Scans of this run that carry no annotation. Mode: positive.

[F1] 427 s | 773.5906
mzs: [184.0746, 492.3443, 601.5191, 725.5107, 762.6030, 773.5928]
intensities: [17, 4, 9, 17, 100, 14]

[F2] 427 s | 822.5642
mzs: [184.0735, 763.6089, 764.6099, 784.5869]
intensities: [12, 16, 100, 13]

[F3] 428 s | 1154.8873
mzs: [184.0731, 725.5051, 762.6033, 763.6048, 764.6071, 784.5861, 785.5811, 1154.8918]
intensities: [7, 9, 100, 71, 29, 85, 36, 96]

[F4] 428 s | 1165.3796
mzs: [610.5909, 611.5880, 612.5942, 613.6008, 784.5814, 1165.3828]
intensities: [37, 76, 100, 28, 75, 79]

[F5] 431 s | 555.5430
mzs: [264.2690, 265.2727, 266.2764, 267.2776, 284.2849, 507.5278, 519.5243, 535.5240, 536.5311, 537.5298, 555.5450]
intensities: [17, 31, 28, 8, 5, 4, 6, 6, 4, 100, 19]

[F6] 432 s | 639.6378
mzs: [88.1136, 264.2701, 516.5100, 534.5262, 552.5306, 574.5145, 639.6346]
intensities: [48, 10, 3, 26, 9, 4, 100]

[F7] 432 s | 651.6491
mzs: [252.2695, 264.2696, 282.2801, 334.2431, 335.2433, 353.2554, 516.5170, 534.5240, 552.5342, 591.4860, 651.6404]
intensities: [6, 43, 8, 11, 7, 12, 12, 100, 39, 4, 21]

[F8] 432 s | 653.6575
mzs: [102.1291, 264.2750, 265.2717, 266.2736, 518.5392, 534.5248, 535.5236, 536.5296, 552.5372, 554.5378, 556.4482, 653.6586]
intensities: [82, 12, 11, 4, 4, 14, 19, 26, 6, 12, 5, 100]

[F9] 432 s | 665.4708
mzs: [113.0723, 264.2657, 264.2794, 349.2198, 367.2318, 385.2236, 534.5234, 557.4313, 587.4458, 617.4690, 647.4879, 665.4763]
intensities: [3, 1, 1, 14, 9, 4, 2, 13, 4, 6, 3, 100]

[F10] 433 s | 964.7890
mzs: [413.2667, 574.5177, 964.7915]
intensities: [19, 100, 42]

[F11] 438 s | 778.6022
mzs: [391.2846, 538.3923, 579.5366, 593.5594, 720.5492, 720.5793, 743.6182, 778.6078]
intensities: [3, 4, 70, 5, 27, 8, 6, 100]

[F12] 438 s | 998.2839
mzs: [223.0629, 267.0011, 281.0525, 297.0813, 299.0606, 341.0194, 355.0709, 359.0281, 371.1031, 415.0381, 429.0920, 445.1226, 503.1104, 519.1382, 963.2553, 998.2901]
intensities: [1, 1, 4, 2, 1, 5, 19, 1, 20, 1, 14, 13, 7, 3, 10, 100]

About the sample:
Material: lipid standards
Method: positive mode
Run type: standard
Dataset: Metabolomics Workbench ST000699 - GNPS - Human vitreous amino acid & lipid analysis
